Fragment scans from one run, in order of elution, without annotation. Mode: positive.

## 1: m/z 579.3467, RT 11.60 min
LARGE [50-100%]:
579.3503
MEDIUM [10-50%]:
213.0114 / 327.2303 / 343.2263 / 106.9522 / 158.9679 / 315.1817 / 120.9888 / 305.2487 / 221.0206 / 119.0006 / 449.9775 / 183.0922 / 155.0646 / 355.9900 / 177.0158 / 248.0282 / 531.2764
SMALL [0-10%]:
313.6800 / 332.1436 / 462.2385 / 445.1830 / 413.3141 / 243.0815 / 174.9378 / 211.0314 / 276.9759 / 353.1787

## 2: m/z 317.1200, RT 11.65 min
LARGE [50-100%]:
317.1208
MEDIUM [10-50%]:
235.8443 / 116.9791 / 269.1832 / 184.9498 / 219.1709 / 133.9290 / 212.1008 / 206.0673 / 314.3661 / 92.9085 / 60.9858 / 135.0826 / 315.1417 / 315.2444 / 167.0894 / 213.1124 / 209.1120 / 255.1568 / 137.9044 / 308.2107 / 135.9643 / 158.9776 / 273.1507 / 107.0506 / 176.1516 / 216.1471 / 233.1880

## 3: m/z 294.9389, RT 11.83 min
LARGE [50-100%]:
115.9632 / 117.9599
MEDIUM [10-50%]:
90.9754 / 133.9727 / 229.9533 / 76.9366 / 119.9554 / 158.9647 / 106.8864 / 90.9152 / 119.0830 / 142.9673
SMALL [0-10%]:
152.1032 / 135.9683 / 143.9615 / 191.1024 / 214.1005 / 174.8641 / 254.1391 / 230.9566 / 213.1092 / 205.0901 / 156.9815 / 172.0849 / 175.1139 / 189.1590 / 115.0501 / 254.2782

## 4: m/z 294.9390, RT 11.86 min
LARGE [50-100%]:
115.9641 / 117.9590
MEDIUM [10-50%]:
158.9657 / 119.9564 / 211.9516 / 229.9566 / 135.9692 / 90.9754 / 213.0867
SMALL [0-10%]:
186.0087 / 280.1776 / 231.9485 / 133.9718 / 228.0923 / 126.9714 / 157.0836 / 191.0818 / 203.0935 / 219.2095 / 158.0218 / 115.8725 / 125.1590 / 234.0787 / 191.1079 / 98.9557 / 116.1187 / 190.0979 / 192.0875

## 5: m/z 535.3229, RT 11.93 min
LARGE [50-100%]:
535.3204
MEDIUM [10-50%]:
162.9975 / 260.0807 / 309.1754 / 311.0343 / 134.9997 / 261.9145 / 215.1054 / 115.0586 / 171.0263 / 230.9837 / 158.9629 / 198.9952 / 232.9852 / 292.9445
SMALL [0-10%]:
220.9969 / 392.9907 / 468.2973 / 327.1191 / 363.7964 / 408.7918 / 203.1078 / 300.9256 / 315.1819 / 134.0291 / 183.0653 / 226.9529 / 304.2318

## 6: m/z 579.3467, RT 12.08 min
LARGE [50-100%]:
579.3477
MEDIUM [10-50%]:
327.2227 / 373.2341 / 343.2253 / 207.1018 / 370.0139 / 253.1195 / 293.0393 / 232.9848 / 515.0612
SMALL [0-10%]:
185.8892 / 430.7093 / 577.4494 / 328.2353 / 348.2489 / 535.3198 / 326.2131 / 437.1112 / 529.2794 / 283.0930 / 375.1557 / 377.1413 / 446.1180 / 170.0525 / 306.8965 / 231.0891 / 184.0777 / 382.1574

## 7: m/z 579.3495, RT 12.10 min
LARGE [50-100%]:
579.3478
MEDIUM [10-50%]:
327.2280 / 343.2252 / 373.2343 / 362.2059 / 315.1256 / 445.0634 / 255.0618 / 441.1240 / 199.0964 / 407.2221 / 220.1409 / 411.0944 / 199.0599 / 271.0495 / 373.1456 / 269.0372 / 273.1712 / 360.1657 / 413.1284 / 550.3273
SMALL [0-10%]:
214.0805 / 184.8909 / 191.0284 / 162.9123 / 441.3327 / 172.9139 / 331.1406

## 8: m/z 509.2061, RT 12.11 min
LARGE [50-100%]:
327.2252
MEDIUM [10-50%]:
373.2326 / 328.2299 / 343.2289 / 225.1091 / 247.0556 / 226.9681 / 273.0792 / 134.9998 / 372.1095 / 90.9759 / 311.1783 / 391.4202 / 196.0478 / 275.9579 / 284.1952 / 374.2314 / 344.2272 / 373.2741 / 401.1512 / 421.2287 / 494.8364 / 507.3183 / 201.0506 / 236.0326 / 283.2658 / 325.2079 / 162.9098

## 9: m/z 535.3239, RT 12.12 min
LARGE [50-100%]:
535.3246
MEDIUM [10-50%]:
301.2106 / 135.0029 / 345.2292 / 162.9967 / 338.9822 / 190.9075 / 190.0241 / 356.1215
SMALL [0-10%]:
190.8745 / 210.9998 / 532.3770 / 263.1161 / 115.0673 / 132.9863 / 369.9881 / 184.9855 / 412.7931 / 477.8271 / 176.9947 / 403.2163 / 231.0927 / 266.9869 / 269.1057 / 90.9751 / 255.0521 / 532.4778 / 189.1318

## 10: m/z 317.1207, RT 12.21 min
LARGE [50-100%]:
317.1233
MEDIUM [10-50%]:
315.1897 / 217.1895 / 315.1430 / 269.8759 / 248.1323 / 253.8669 / 202.1345 / 235.8556 / 163.1128 / 251.1218
SMALL [0-10%]:
222.9697 / 161.9673 / 210.1027 / 86.9726 / 148.0825 / 251.9952 / 163.0011 / 212.0870 / 221.1124 / 272.1570 / 189.1591 / 231.0837 / 233.1766 / 269.2003 / 133.9279 / 203.0647 / 297.1825

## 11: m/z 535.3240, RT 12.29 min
LARGE [50-100%]:
535.3207
MEDIUM [10-50%]:
158.9615 / 343.2347 / 343.0175 / 162.9998 / 282.9874 / 269.9288 / 154.0098 / 202.0474 / 90.9780 / 111.0410 / 353.1387 / 466.1804 / 401.2199
SMALL [0-10%]:
228.0631 / 156.1040 / 195.0062 / 254.9268 / 389.2532 / 215.0595 / 326.3440 / 239.0546 / 246.0605 / 287.1190 / 233.0872 / 309.1834 / 108.9832 / 124.0366

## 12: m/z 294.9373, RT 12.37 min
LARGE [50-100%]:
115.9637 / 117.9597
MEDIUM [10-50%]:
133.9708 / 229.9576 / 119.9560 / 90.9789 / 158.9652 / 98.9615 / 118.9746 / 120.9558 / 156.9863 / 169.9489 / 293.1383 / 252.2661 / 71.0047 / 210.1570 / 293.1806
SMALL [0-10%]:
116.9728 / 254.2497 / 135.9686 / 178.0857 / 181.0185 / 231.9482 / 137.0608 / 221.1562 / 115.8895 / 214.1121 / 125.9608

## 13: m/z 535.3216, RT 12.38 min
LARGE [50-100%]:
535.3237
MEDIUM [10-50%]:
162.9940 / 301.2108 / 233.0061 / 135.0781 / 273.1443 / 533.2568 / 85.9446 / 341.0856 / 198.9894 / 532.3804 / 399.1382 / 470.1225 / 355.2584 / 235.0223 / 299.1281 / 333.1433 / 226.0282 / 325.2072 / 302.2374 / 170.9949 / 316.7961 / 351.2253 / 132.9837 / 155.0371 / 288.8990 / 314.9765 / 192.0735

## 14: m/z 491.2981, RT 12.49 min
LARGE [50-100%]:
491.2946
MEDIUM [10-50%]:
489.3261 / 217.0756 / 120.9860 / 213.0119 / 288.9914 / 345.7471 / 474.3582 / 327.1232 / 357.2014 / 439.0645 / 158.9641 / 254.1841 / 354.9901 / 241.0468 / 184.0692 / 187.7867 / 335.0960 / 356.1483 / 405.1874 / 140.9827 / 148.9767 / 235.0842 / 448.1334 / 217.0961 / 256.9171 / 219.0101 / 365.1712

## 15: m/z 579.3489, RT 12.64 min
LARGE [50-100%]:
579.3508
MEDIUM [10-50%]:
327.2237 / 345.1977 / 445.1248 / 546.3246
SMALL [0-10%]:
509.1744 / 554.2758 / 221.7723 / 329.2481 / 207.0253 / 414.1963 / 161.0201 / 332.1441 / 397.1166 / 174.9933 / 255.1262 / 343.1790 / 176.0309 / 256.0828 / 258.1261 / 374.2325 / 217.0784 / 446.0609 / 215.0621 / 373.1960 / 393.2635 / 211.2311 / 263.1165

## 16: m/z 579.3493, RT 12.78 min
LARGE [50-100%]:
579.3450
MEDIUM [10-50%]:
327.2251 / 516.9908 / 328.2310 / 374.2316 / 90.9753 / 225.0166
SMALL [0-10%]:
407.1780 / 343.2412 / 411.1791 / 221.0030 / 279.0045 / 444.1353 / 190.9927 / 155.0325 / 268.2650 / 174.0372 / 310.9154 / 443.1095 / 343.2081 / 129.0566 / 170.9679 / 331.1768 / 519.2896 / 524.0116 / 228.0926 / 291.2358 / 231.0565

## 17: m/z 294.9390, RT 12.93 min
LARGE [50-100%]:
117.9593 / 115.9636
MEDIUM [10-50%]:
119.9537 / 158.9658 / 135.9735 / 213.9438 / 90.9809 / 254.2814 / 155.0671 / 121.9551 / 229.9498 / 136.9703 / 248.1411
SMALL [0-10%]:
156.9825 / 211.9451 / 293.1455 / 104.9530 / 178.9865 / 252.1814 / 119.0831 / 185.9656 / 213.1943 / 116.9730 / 195.0943 / 133.9768 / 166.1558 / 182.0930 / 227.0343

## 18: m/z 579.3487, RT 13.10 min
LARGE [50-100%]:
579.3475
MEDIUM [10-50%]:
90.9779 / 221.0091 / 197.0765 / 218.9893 / 345.2048 / 514.1612 / 155.0326 / 226.0110 / 184.0703 / 531.1902 / 241.0562 / 184.8911 / 255.0563
SMALL [0-10%]:
256.0542 / 278.1870 / 327.2253 / 107.9683 / 227.0822 / 150.0876 / 266.0460 / 411.0776 / 116.9925 / 185.8872 / 214.9980 / 354.3010 / 228.1289 / 279.1244

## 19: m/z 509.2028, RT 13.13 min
LARGE [50-100%]:
327.2252
MEDIUM [10-50%]:
373.2300 / 205.0114 / 283.2705 / 373.0682 / 343.2211 / 328.2397 / 325.2131 / 306.2668 / 90.9795 / 193.9073 / 358.0405 / 303.1299 / 443.1384 / 273.1117 / 239.0533 / 123.1190 / 256.2612 / 270.9902 / 291.9346 / 351.2014 / 450.2512 / 237.1177 / 313.1025 / 336.7964 / 228.9637 / 241.0337 / 324.1879

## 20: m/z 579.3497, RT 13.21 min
LARGE [50-100%]:
579.3484
MEDIUM [10-50%]:
327.2281 / 328.2242 / 241.0465 / 319.2288 / 413.1569 / 299.1940 / 489.3200 / 409.2748 / 153.0267 / 294.0551 / 360.9586 / 509.3714 / 421.0861 / 207.0166 / 373.2956
SMALL [0-10%]:
136.0575 / 201.0620 / 246.0756 / 344.2214 / 343.2260 / 282.2148 / 199.1133 / 355.9828 / 170.0815 / 340.9654 / 577.2880 / 175.0431

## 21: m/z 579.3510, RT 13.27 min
LARGE [50-100%]:
579.3508
MEDIUM [10-50%]:
327.2301 / 221.0015 / 255.0623 / 399.1087 / 244.0908 / 241.0967 / 141.0514 / 163.1210 / 207.0372 / 494.2458
SMALL [0-10%]:
344.9129 / 413.0814 / 174.9963 / 512.2665 / 215.8885 / 316.1920 / 298.7139 / 243.9511 / 339.1957 / 241.0380 / 137.0197 / 225.0353 / 373.2228 / 245.1168 / 277.0598 / 444.1453 / 231.1026

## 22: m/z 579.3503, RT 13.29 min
LARGE [50-100%]:
579.3511
MEDIUM [10-50%]:
327.2232 / 153.0513 / 447.1949 / 353.2053 / 295.1468 / 361.9375 / 211.1906 / 265.1161 / 540.4530 / 246.1162 / 455.2435 / 174.9971
SMALL [0-10%]:
206.9909 / 486.8430 / 320.2313 / 577.3597 / 156.9867 / 255.0638 / 327.2849 / 373.2306 / 535.2847 / 184.9802 / 231.0536 / 420.6865 / 531.3366 / 299.1117 / 311.1119

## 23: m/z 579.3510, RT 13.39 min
LARGE [50-100%]:
579.3508
MEDIUM [10-50%]:
327.2248 / 373.2303 / 576.2949 / 273.1418 / 371.1378 / 576.5956 / 77.1077 / 417.2115 / 311.1539 / 354.9708
SMALL [0-10%]:
487.4923 / 158.0195 / 323.2693 / 199.0656 / 237.0570 / 252.0016 / 513.0480 / 174.0424 / 198.0767 / 343.2273 / 357.1352 / 289.3020 / 341.0865 / 441.4123 / 315.1837 / 184.0728 / 316.1815

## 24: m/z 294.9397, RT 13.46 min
LARGE [50-100%]:
115.9638 / 117.9593
MEDIUM [10-50%]:
133.9745 / 172.0866 / 229.9544 / 116.9708 / 118.9600
SMALL [0-10%]:
249.9675 / 211.9492 / 128.9643 / 158.9579 / 185.9714 / 136.9729 / 137.9667 / 90.9783 / 227.9850 / 100.9535 / 76.9334 / 293.2211 / 126.9719 / 277.1785 / 119.9558 / 213.9480 / 230.9633 / 254.1430 / 107.9705 / 163.1157 / 213.1135

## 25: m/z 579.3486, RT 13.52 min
LARGE [50-100%]:
579.3518
MEDIUM [10-50%]:
327.2241 / 221.0064 / 108.1213 / 477.1983 / 146.9118 / 445.0507 / 373.0776 / 411.2606
SMALL [0-10%]:
375.1748 / 174.9987 / 260.8867 / 364.8827 / 401.1959 / 111.0431 / 251.0814 / 283.0809 / 279.0308 / 374.2301 / 139.0726 / 373.2350 / 485.1171 / 511.9598 / 118.9705 / 229.8649 / 233.0829 / 397.3032 / 401.2874

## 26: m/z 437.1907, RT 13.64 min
LARGE [50-100%]:
437.1914
MEDIUM [10-50%]:
163.0004 / 158.9658 / 327.2241 / 325.2027 / 345.0931 / 391.2177 / 141.0865 / 169.1005 / 228.9795 / 230.9903 / 323.1982 / 379.1143 / 133.9834 / 178.9788 / 244.0530 / 329.2446 / 299.2117 / 313.1706 / 343.1791 / 250.9993 / 310.0786 / 227.0433 / 397.0494 / 121.0634 / 202.9949 / 391.2478 / 135.0047

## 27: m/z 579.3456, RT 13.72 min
LARGE [50-100%]:
579.3511
MEDIUM [10-50%]:
373.2299 / 493.2413
SMALL [0-10%]:
382.8230 / 165.0838 / 87.9095 / 515.0488 / 107.9661 / 327.2220 / 215.0640 / 158.9679 / 313.1028 / 365.2235 / 132.9840 / 175.0798 / 288.1600 / 343.2221 / 255.0557 / 531.2993 / 220.9993 / 256.0633 / 172.0340 / 186.9944 / 369.2388 / 171.9036 / 342.1297 / 306.0689 / 397.1059

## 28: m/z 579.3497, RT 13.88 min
LARGE [50-100%]:
579.3465
MEDIUM [10-50%]:
343.2208 / 373.2348 / 374.2249 / 327.2230 / 199.0933 / 158.9753 / 161.0222 / 357.1534 / 217.0896 / 443.2131 / 576.6232
SMALL [0-10%]:
156.9416 / 216.0157 / 361.0335 / 139.0299 / 174.0212 / 338.0308 / 206.0448 / 278.1879 / 397.0561 / 441.1860 / 324.7752 / 469.3214 / 282.7790 / 489.1344 / 507.2460 / 577.3251

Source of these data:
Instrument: maXis
Method: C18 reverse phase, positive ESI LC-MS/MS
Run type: blank
